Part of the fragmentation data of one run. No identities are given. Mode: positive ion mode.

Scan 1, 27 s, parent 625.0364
strong (>30%): 622.0289
medium (5-30%): 477.9908 540.0068 623.0316

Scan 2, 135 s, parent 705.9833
strong (>30%): 602.0262 644.0117 705.9792
medium (5-30%): 582.0094 622.0392 645.0048

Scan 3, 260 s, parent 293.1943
strong (>30%): 72.0812 194.0870 212.0971 230.1073 248.1181
medium (5-30%): 157.0525 175.0660 207.0899 231.1095 257.1212

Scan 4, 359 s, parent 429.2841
strong (>30%): 429.2844
medium (5-30%): 387.2351
weak (<5%): 276.9412

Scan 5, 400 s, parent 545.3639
strong (>30%): 545.3667
medium (5-30%): 136.9200 223.1473 485.2136 486.2257

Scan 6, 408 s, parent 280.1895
strong (>30%): 224.1286 280.1901
medium (5-30%): 150.0937 195.0909 225.1306
weak (<5%): 136.1100

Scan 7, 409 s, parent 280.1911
strong (>30%): 224.1297 280.1912
medium (5-30%): 109.1009 150.0935 152.1084 194.0780 195.0898 225.1301
weak (<5%): 110.1011 136.1127

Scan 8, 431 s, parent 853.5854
strong (>30%): 853.5892

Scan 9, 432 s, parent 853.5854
strong (>30%): 853.5865

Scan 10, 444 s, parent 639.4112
strong (>30%): 639.4093
weak (<5%): 125.0569

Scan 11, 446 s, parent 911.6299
strong (>30%): 911.6279

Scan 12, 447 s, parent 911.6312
strong (>30%): 911.6287
weak (<5%): 911.5002

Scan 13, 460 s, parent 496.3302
strong (>30%): 496.3292

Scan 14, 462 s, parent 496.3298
strong (>30%): 496.3303
weak (<5%): 203.1118

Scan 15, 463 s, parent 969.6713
strong (>30%): 969.6720

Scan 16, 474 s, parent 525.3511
strong (>30%): 525.3511
weak (<5%): 331.2140 522.5815

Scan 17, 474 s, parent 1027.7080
strong (>30%): 1027.7139
weak (<5%): 117.0900

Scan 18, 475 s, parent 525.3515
strong (>30%): 525.3502
weak (<5%): 522.5973

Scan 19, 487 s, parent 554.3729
strong (>30%): 554.3751
medium (5-30%): 551.6347 552.6405

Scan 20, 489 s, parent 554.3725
strong (>30%): 554.3723
weak (<5%): 551.6382 552.6328

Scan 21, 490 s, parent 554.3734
strong (>30%): 554.3717
weak (<5%): 80.9461 447.2924 551.6318

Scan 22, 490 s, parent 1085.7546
strong (>30%): 1085.7534

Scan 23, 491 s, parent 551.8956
strong (>30%): 291.2146 389.2550 447.3026 487.1421

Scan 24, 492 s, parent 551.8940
strong (>30%): 389.2549

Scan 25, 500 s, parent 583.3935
strong (>30%): 583.3934
weak (<5%): 283.2614

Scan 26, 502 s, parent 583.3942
strong (>30%): 583.3933
weak (<5%): 184.8903 505.3251

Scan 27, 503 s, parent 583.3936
strong (>30%): 583.3931
weak (<5%): 583.6158 583.8035

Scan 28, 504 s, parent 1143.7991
strong (>30%): 1143.7965

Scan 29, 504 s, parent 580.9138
strong (>30%): 117.0907 447.2982

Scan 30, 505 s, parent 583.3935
strong (>30%): 583.3929
weak (<5%): 447.2938 487.3260

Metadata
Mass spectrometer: maXis
Study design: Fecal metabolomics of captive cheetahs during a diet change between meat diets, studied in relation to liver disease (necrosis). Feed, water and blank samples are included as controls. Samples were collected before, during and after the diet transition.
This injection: run type: blank; method: C18 positive ESI maXis
Study: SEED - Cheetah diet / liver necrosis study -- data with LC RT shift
